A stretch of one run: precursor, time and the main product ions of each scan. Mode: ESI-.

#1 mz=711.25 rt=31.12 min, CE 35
MZ, rel. int.
271.07, 116
433.05, 1000
434.08, 163
665.09, 26
667.26, 27

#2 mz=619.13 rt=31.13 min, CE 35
MZ, rel. int.
301.20, 58
437.14, 67
459.07, 1000
460.06, 136
502.83, 412
503.92, 50

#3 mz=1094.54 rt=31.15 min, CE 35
MZ, rel. int.
1046.34, 38
1048.26, 1000

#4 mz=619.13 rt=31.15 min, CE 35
MZ, rel. int.
301.22, 50
437.13, 54
459.06, 1000
460.19, 169
485.07, 21
502.82, 428
503.81, 57

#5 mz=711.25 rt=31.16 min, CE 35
MZ, rel. int.
271.01, 125
433.05, 1000
434.11, 127
549.14, 24
665.14, 35
666.74, 25

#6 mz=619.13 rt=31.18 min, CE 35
MZ, rel. int.
301.25, 25
437.19, 31
459.09, 1000
460.12, 156
485.13, 23
502.85, 452
503.91, 55

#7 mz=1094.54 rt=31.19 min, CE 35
MZ, rel. int.
1046.26, 184
1047.58, 207
1048.31, 1000

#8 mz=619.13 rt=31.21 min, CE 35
MZ, rel. int.
437.16, 27
459.04, 1000
460.10, 172
502.85, 403
503.92, 48

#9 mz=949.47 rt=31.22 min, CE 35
MZ, rel. int.
607.32, 66
741.05, 154
742.12, 43
751.27, 257
752.24, 71
769.26, 95
787.30, 1000
788.27, 336
931.28, 179
932.28, 95

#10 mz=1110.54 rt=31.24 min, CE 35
MZ, rel. int.
1064.28, 1000

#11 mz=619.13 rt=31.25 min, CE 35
MZ, rel. int.
459.07, 1000
460.15, 152
502.29, 35
502.90, 365
503.91, 56

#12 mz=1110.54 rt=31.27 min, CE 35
MZ, rel. int.
1064.19, 1000

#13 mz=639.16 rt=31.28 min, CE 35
MZ, rel. int.
287.09, 550
351.00, 1000
387.13, 299
417.13, 332
449.15, 262
477.16, 475
518.97, 379
593.29, 354
595.26, 485
637.19, 318

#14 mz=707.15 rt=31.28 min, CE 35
MZ, rel. int.
379.03, 51
421.09, 36
498.95, 29
540.85, 25
593.10, 1000
594.06, 125
658.97, 47
659.96, 25
660.95, 108

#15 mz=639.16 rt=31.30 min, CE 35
MZ, rel. int.
287.01, 397
351.01, 1000
417.13, 252
593.09, 280
594.99, 251
617.13, 366
618.18, 251
619.12, 265
621.16, 186
637.14, 180

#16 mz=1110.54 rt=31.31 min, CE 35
MZ, rel. int.
1064.25, 1000

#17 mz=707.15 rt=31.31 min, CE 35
MZ, rel. int.
379.07, 29
593.08, 1000
594.05, 107
659.03, 35
661.02, 76

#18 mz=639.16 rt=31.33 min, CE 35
MZ, rel. int.
278.94, 190
287.06, 198
351.03, 1000
352.05, 230
417.06, 281
549.08, 184
565.09, 280
593.38, 213
617.00, 539
619.23, 241

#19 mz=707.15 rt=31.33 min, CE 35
MZ, rel. int.
593.12, 1000
594.05, 99
595.09, 22
617.12, 21
658.93, 60
660.92, 60

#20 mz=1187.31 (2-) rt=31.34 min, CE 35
MZ, rel. int.
593.05, 1000

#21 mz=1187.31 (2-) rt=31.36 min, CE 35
MZ, rel. int.
593.10, 1000

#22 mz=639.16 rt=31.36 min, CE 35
MZ, rel. int.
330.92, 118
351.02, 1000
352.09, 198
417.17, 237
565.11, 137
593.15, 153
617.11, 631
617.97, 112
619.19, 191
637.01, 302

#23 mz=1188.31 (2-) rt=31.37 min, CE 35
MZ, rel. int.
593.06, 1000
594.09, 179

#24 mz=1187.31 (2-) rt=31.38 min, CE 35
MZ, rel. int.
593.06, 1000

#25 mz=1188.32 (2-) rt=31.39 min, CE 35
MZ, rel. int.
593.06, 1000
594.15, 168

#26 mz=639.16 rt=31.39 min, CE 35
MZ, rel. int.
279.02, 151
330.98, 149
332.75, 114
351.05, 1000
352.01, 126
417.01, 235
565.09, 113
617.10, 476
618.11, 156
637.09, 154

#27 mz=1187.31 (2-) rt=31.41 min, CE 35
MZ, rel. int.
593.07, 1000

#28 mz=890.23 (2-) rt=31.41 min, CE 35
MZ, rel. int.
452.26, 387
453.39, 1000
454.26, 735
593.10, 750
594.11, 533
642.52, 406
667.84, 459
726.18, 479
734.40, 874
870.16, 399

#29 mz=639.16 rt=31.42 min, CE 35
MZ, rel. int.
278.90, 114
331.04, 123
351.10, 1000
351.96, 164
416.99, 182
549.07, 109
565.18, 120
617.06, 484
618.03, 148
637.14, 219

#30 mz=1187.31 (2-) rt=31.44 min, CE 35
MZ, rel. int.
593.08, 1000

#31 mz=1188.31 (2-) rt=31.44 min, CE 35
MZ, rel. int.
593.13, 1000
594.09, 171

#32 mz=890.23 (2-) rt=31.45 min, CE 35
MZ, rel. int.
353.04, 457
452.14, 378
452.94, 658
454.14, 1000
593.20, 426
741.39, 204
844.13, 225
851.18, 278
860.92, 369
871.27, 324

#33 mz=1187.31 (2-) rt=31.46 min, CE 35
MZ, rel. int.
593.09, 1000

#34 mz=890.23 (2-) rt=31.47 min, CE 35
MZ, rel. int.
452.12, 627
453.26, 365
454.12, 1000
455.41, 311
723.33, 366
727.24, 389
847.17, 328
857.26, 229
870.08, 418
871.49, 303

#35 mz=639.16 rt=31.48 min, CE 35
MZ, rel. int.
330.90, 120
351.08, 1000
417.14, 174
565.18, 140
593.16, 100
615.19, 225
617.19, 464
618.03, 173
619.10, 127
637.03, 181

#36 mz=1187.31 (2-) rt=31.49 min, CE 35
MZ, rel. int.
593.08, 1000

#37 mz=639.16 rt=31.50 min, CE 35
MZ, rel. int.
351.00, 1000
352.06, 301
416.97, 319
549.10, 169
565.02, 214
593.17, 162
617.01, 695
618.03, 259
619.11, 197
637.08, 234

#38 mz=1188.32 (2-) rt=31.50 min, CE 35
MZ, rel. int.
593.04, 1000
594.09, 181

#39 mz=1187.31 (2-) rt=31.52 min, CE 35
MZ, rel. int.
593.07, 1000

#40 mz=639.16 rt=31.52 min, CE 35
MZ, rel. int.
351.05, 1000
417.06, 258
461.25, 103
475.12, 110
549.15, 127
565.06, 211
617.12, 599
618.22, 127
619.21, 199
637.01, 167

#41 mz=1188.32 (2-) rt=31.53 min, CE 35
MZ, rel. int.
593.10, 1000
594.10, 164

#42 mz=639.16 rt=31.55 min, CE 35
MZ, rel. int.
351.09, 1000
416.97, 323
475.07, 195
477.08, 212
617.12, 745
618.17, 246
618.94, 215
619.89, 230
621.08, 242
637.08, 305

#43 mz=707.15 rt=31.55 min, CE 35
MZ, rel. int.
587.15, 21
593.01, 1000
594.10, 105
595.14, 20
658.99, 34
660.11, 23
660.97, 89

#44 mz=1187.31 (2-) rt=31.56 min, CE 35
MZ, rel. int.
593.08, 1000

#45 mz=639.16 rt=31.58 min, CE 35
MZ, rel. int.
351.00, 1000
417.04, 346
475.16, 336
477.05, 574
593.08, 561
595.15, 718
617.02, 659
617.99, 433
620.02, 302
621.14, 399

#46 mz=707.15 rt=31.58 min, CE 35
MZ, rel. int.
379.08, 35
498.84, 33
540.72, 23
587.17, 39
593.06, 1000
594.02, 109
595.01, 29
658.88, 34
660.23, 30
660.95, 107

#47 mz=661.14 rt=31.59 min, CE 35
MZ, rel. int.
593.06, 1000
594.17, 91
599.31, 114
600.36, 31

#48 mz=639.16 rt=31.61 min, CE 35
MZ, rel. int.
271.10, 248
351.06, 261
475.12, 289
502.20, 398
516.96, 325
593.10, 624
594.27, 276
595.21, 1000
615.24, 203
620.90, 232

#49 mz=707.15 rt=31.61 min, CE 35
MZ, rel. int.
378.99, 60
421.05, 43
498.91, 25
586.98, 40
593.05, 1000
594.06, 112
659.01, 35
660.17, 56
661.06, 159
663.16, 45

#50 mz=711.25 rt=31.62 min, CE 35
MZ, rel. int.
271.02, 1000
271.97, 123
277.05, 43
295.08, 59
433.04, 882
434.14, 143
589.24, 26
665.13, 27
667.28, 37

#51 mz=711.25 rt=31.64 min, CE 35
MZ, rel. int.
271.01, 1000
272.02, 101
276.99, 37
295.14, 47
432.99, 918
434.09, 134
589.31, 24
665.12, 28
667.21, 41

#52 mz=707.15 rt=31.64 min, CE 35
MZ, rel. int.
378.99, 77
593.05, 1000
594.08, 169
658.86, 77
659.77, 49
660.99, 299
662.04, 49
663.13, 61
684.39, 47
685.63, 59

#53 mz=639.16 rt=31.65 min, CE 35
MZ, rel. int.
271.00, 183
475.22, 124
517.15, 154
570.83, 160
592.02, 120
593.21, 360
594.24, 157
595.14, 1000
619.12, 142
621.11, 134

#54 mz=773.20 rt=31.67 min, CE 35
MZ, rel. int.
609.00, 42
610.98, 1000
612.14, 229

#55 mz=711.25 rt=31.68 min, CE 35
MZ, rel. int.
271.02, 964
272.08, 99
277.12, 64
295.07, 60
433.03, 1000
434.08, 136
552.06, 32
589.03, 56
665.22, 55
667.26, 72

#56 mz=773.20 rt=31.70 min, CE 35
MZ, rel. int.
609.03, 41
611.03, 1000
612.03, 226

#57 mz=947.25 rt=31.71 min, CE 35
MZ, rel. int.
723.07, 144
724.07, 44
741.12, 1000
742.10, 269
755.17, 60
756.13, 21
901.20, 25
902.20, 20

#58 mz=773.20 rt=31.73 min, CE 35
MZ, rel. int.
609.11, 28
611.04, 1000
612.03, 222

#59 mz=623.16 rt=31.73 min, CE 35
MZ, rel. int.
254.99, 32
270.96, 49
300.04, 177
301.01, 37
315.00, 1000
315.99, 156

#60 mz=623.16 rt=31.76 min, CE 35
MZ, rel. int.
254.97, 35
270.95, 54
271.97, 32
299.99, 159
301.15, 34
315.05, 1000
316.03, 118

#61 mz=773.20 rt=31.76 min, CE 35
MZ, rel. int.
609.09, 32
611.05, 1000
612.10, 221

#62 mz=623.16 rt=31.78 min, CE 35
MZ, rel. int.
254.99, 35
270.97, 58
272.02, 23
300.06, 180
301.13, 24
315.03, 1000
316.06, 175

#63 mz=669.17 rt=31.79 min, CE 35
MZ, rel. int.
505.09, 1000
547.09, 804
609.32, 722
620.93, 339
621.98, 304
623.11, 939
625.08, 381
627.28, 426
644.49, 518
651.32, 325

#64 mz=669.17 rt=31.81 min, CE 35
MZ, rel. int.
505.13, 705
547.05, 1000
548.06, 341
609.31, 380
621.87, 266
623.07, 912
627.30, 260
644.34, 742
645.22, 280
651.11, 346

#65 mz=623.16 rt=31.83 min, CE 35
MZ, rel. int.
254.90, 33
271.01, 68
271.99, 25
300.00, 182
300.94, 30
314.99, 1000
315.99, 164

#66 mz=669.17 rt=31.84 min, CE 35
MZ, rel. int.
271.04, 246
505.16, 316
547.04, 1000
548.07, 378
607.24, 229
621.97, 237
623.04, 551
644.01, 216
644.68, 643
651.33, 225

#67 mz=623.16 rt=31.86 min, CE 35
MZ, rel. int.
255.06, 25
270.96, 64
299.99, 172
301.04, 28
315.01, 1000
316.00, 142
577.01, 27

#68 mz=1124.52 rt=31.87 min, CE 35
MZ, rel. int.
1078.23, 1000

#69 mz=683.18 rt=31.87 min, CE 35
MZ, rel. int.
357.00, 558
387.09, 679
417.11, 270
477.02, 748
478.04, 113
518.98, 302
562.91, 126
621.07, 137
638.97, 1000
640.06, 168

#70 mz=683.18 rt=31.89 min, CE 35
MZ, rel. int.
357.08, 611
387.07, 721
388.11, 141
417.07, 241
477.00, 792
478.04, 114
518.98, 366
562.94, 138
638.96, 1000
640.15, 176

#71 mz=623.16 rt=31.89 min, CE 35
MZ, rel. int.
255.03, 34
271.00, 56
300.03, 200
301.00, 34
314.97, 1000
316.01, 134
577.12, 58
578.13, 33

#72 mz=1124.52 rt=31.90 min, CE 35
MZ, rel. int.
1078.25, 1000

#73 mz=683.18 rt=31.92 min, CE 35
MZ, rel. int.
357.04, 619
387.07, 756
417.09, 247
476.98, 897
519.01, 394
548.96, 138
562.89, 189
638.41, 134
639.04, 1000
640.07, 217

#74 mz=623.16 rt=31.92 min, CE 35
MZ, rel. int.
255.02, 33
270.96, 68
300.00, 222
301.02, 27
315.00, 1000
316.08, 132
577.07, 109
578.08, 61
579.07, 26

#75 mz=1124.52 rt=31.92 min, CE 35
MZ, rel. int.
1078.27, 1000

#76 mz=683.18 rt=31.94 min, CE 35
MZ, rel. int.
357.06, 590
387.08, 730
388.11, 128
417.09, 328
476.97, 870
519.02, 356
563.01, 131
621.06, 156
639.02, 1000
639.97, 148

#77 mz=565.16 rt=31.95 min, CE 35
MZ, rel. int.
234.94, 99
271.03, 728
272.09, 120
313.11, 158
402.94, 67
419.09, 104
427.07, 146
445.04, 1000
446.13, 190
521.10, 143

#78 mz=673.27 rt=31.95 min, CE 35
MZ, rel. int.
324.97, 1000
325.98, 119
511.03, 394
512.11, 91
591.94, 72
592.96, 91
626.96, 86
648.72, 292
649.63, 69
653.32, 48

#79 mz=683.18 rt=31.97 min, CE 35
MZ, rel. int.
357.15, 627
387.09, 735
417.10, 294
476.97, 943
478.07, 139
518.94, 387
563.06, 177
621.03, 144
638.98, 1000
640.02, 180

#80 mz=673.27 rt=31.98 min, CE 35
MZ, rel. int.
324.97, 1000
326.08, 88
511.11, 439
512.26, 59
592.16, 60
593.03, 57
627.05, 98
648.44, 132
649.25, 86
654.65, 46

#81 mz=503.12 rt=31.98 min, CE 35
MZ, rel. int.
322.99, 23
459.00, 1000
459.96, 28

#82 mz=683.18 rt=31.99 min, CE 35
MZ, rel. int.
357.05, 565
387.11, 773
417.02, 285
476.97, 922
478.07, 141
518.93, 359
563.00, 161
620.98, 141
639.03, 1000
640.04, 196

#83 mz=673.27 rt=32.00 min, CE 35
MZ, rel. int.
324.91, 1000
326.01, 88
511.02, 408
512.17, 112
593.07, 70
625.79, 40
626.77, 42
648.42, 126
649.13, 73
655.12, 74

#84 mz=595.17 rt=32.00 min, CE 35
MZ, rel. int.
271.02, 1000
271.99, 128
284.94, 348
286.01, 49
549.05, 36

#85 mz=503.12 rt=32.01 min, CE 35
MZ, rel. int.
323.16, 33
459.02, 1000
459.95, 41

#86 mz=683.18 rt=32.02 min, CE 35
MZ, rel. int.
357.10, 606
387.05, 719
388.10, 137
417.11, 283
476.96, 730
518.92, 335
563.00, 158
621.07, 149
638.96, 1000
640.01, 182

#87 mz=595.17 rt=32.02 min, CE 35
MZ, rel. int.
271.06, 1000
272.05, 130
285.07, 210
286.12, 31
548.81, 24

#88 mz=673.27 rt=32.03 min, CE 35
MZ, rel. int.
324.97, 1000
326.13, 142
347.21, 31
511.02, 440
512.07, 74
591.88, 56
593.02, 55
626.28, 36
648.73, 77
654.99, 59

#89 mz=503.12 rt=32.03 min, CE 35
MZ, rel. int.
323.06, 41
459.07, 1000
460.07, 20

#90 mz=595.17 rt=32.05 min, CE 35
MZ, rel. int.
270.98, 1000
272.04, 128
285.00, 174
286.05, 22

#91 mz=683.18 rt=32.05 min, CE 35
MZ, rel. int.
357.09, 541
387.09, 670
417.02, 277
477.01, 750
478.11, 121
507.10, 126
518.99, 354
563.01, 149
638.97, 1000
640.09, 149

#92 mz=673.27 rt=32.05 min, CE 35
MZ, rel. int.
325.02, 1000
326.09, 124
511.12, 270
512.11, 77
592.02, 81
592.68, 51
625.86, 45
627.05, 51
648.71, 109
654.88, 83

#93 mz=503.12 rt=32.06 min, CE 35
MZ, rel. int.
323.10, 56
457.01, 23
459.04, 1000
460.13, 20

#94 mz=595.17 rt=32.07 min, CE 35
MZ, rel. int.
271.03, 1000
272.03, 133
285.02, 105

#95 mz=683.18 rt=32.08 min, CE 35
MZ, rel. int.
357.06, 553
387.12, 690
417.07, 268
477.02, 947
519.04, 389
562.88, 151
636.97, 152
638.27, 148
639.06, 1000
640.08, 145

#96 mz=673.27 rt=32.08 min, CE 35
MZ, rel. int.
324.90, 1000
326.03, 114
511.01, 512
512.20, 75
591.79, 124
592.80, 154
626.90, 99
627.90, 77
648.61, 91
649.41, 60

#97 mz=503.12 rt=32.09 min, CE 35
MZ, rel. int.
293.00, 41
323.09, 102
456.77, 77
459.06, 1000
460.09, 24

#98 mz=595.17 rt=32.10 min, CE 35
MZ, rel. int.
271.06, 1000
271.99, 133
285.07, 74

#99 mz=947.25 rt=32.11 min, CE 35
MZ, rel. int.
723.03, 150
724.05, 46
741.05, 1000
742.06, 276
755.07, 65

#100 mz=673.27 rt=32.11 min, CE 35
MZ, rel. int.
324.96, 1000
326.08, 148
511.01, 375
512.02, 126
592.22, 150
625.83, 130
626.88, 131
648.63, 147
655.09, 253
662.36, 103

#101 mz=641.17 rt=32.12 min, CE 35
MZ, rel. int.
477.19, 240
478.18, 240
479.22, 263
519.15, 472
594.00, 437
595.18, 1000
596.32, 321
597.07, 807
621.16, 303
622.34, 268

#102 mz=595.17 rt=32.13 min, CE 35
MZ, rel. int.
270.97, 1000
271.99, 128
285.06, 68

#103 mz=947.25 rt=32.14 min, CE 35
MZ, rel. int.
723.08, 155
724.08, 51
741.05, 1000
742.13, 338
755.04, 66

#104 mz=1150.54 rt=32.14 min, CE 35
MZ, rel. int.
1104.24, 1000

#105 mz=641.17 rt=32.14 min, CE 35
MZ, rel. int.
477.12, 633
479.09, 708
519.03, 323
594.09, 448
595.14, 1000
596.18, 429
597.26, 811
618.87, 395
621.13, 625
622.22, 510

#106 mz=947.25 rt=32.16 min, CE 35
MZ, rel. int.
723.07, 150
724.03, 45
741.03, 1000
742.08, 328
755.06, 76

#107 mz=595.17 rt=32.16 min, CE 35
MZ, rel. int.
271.02, 1000
271.95, 121
285.00, 49

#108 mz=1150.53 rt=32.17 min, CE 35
MZ, rel. int.
1104.24, 1000

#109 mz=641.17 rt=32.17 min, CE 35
MZ, rel. int.
477.08, 516
478.16, 656
479.09, 613
487.16, 462
593.84, 648
595.13, 915
596.29, 1000
597.13, 886
621.11, 652
623.26, 522

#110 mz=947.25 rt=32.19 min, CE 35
MZ, rel. int.
723.08, 145
724.10, 43
741.09, 1000
742.13, 308
755.12, 60
756.12, 22

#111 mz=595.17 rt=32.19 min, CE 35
MZ, rel. int.
271.02, 1000
272.00, 142
285.10, 28

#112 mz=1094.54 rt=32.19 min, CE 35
MZ, rel. int.
1048.24, 1000

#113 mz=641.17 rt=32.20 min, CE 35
MZ, rel. int.
477.22, 613
479.35, 691
519.21, 341
593.93, 375
595.07, 1000
596.20, 694
597.08, 582
621.30, 361
622.25, 381
623.31, 713

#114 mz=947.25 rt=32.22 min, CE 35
MZ, rel. int.
723.10, 142
724.15, 51
741.05, 1000
742.05, 316
755.04, 71
756.10, 20

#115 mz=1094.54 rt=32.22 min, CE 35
MZ, rel. int.
1048.25, 1000

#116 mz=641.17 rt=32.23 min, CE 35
MZ, rel. int.
479.13, 1000
494.82, 327
560.30, 365
579.31, 255
593.99, 285
594.96, 844
596.06, 956
597.04, 925
618.99, 263
623.33, 423

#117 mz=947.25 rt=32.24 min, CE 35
MZ, rel. int.
723.06, 155
724.17, 46
741.10, 1000
742.11, 315
755.10, 68

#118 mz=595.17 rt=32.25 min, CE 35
MZ, rel. int.
270.99, 1000
271.99, 135
285.15, 53
549.10, 21

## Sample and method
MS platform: Thermo Scientific LTQ FT
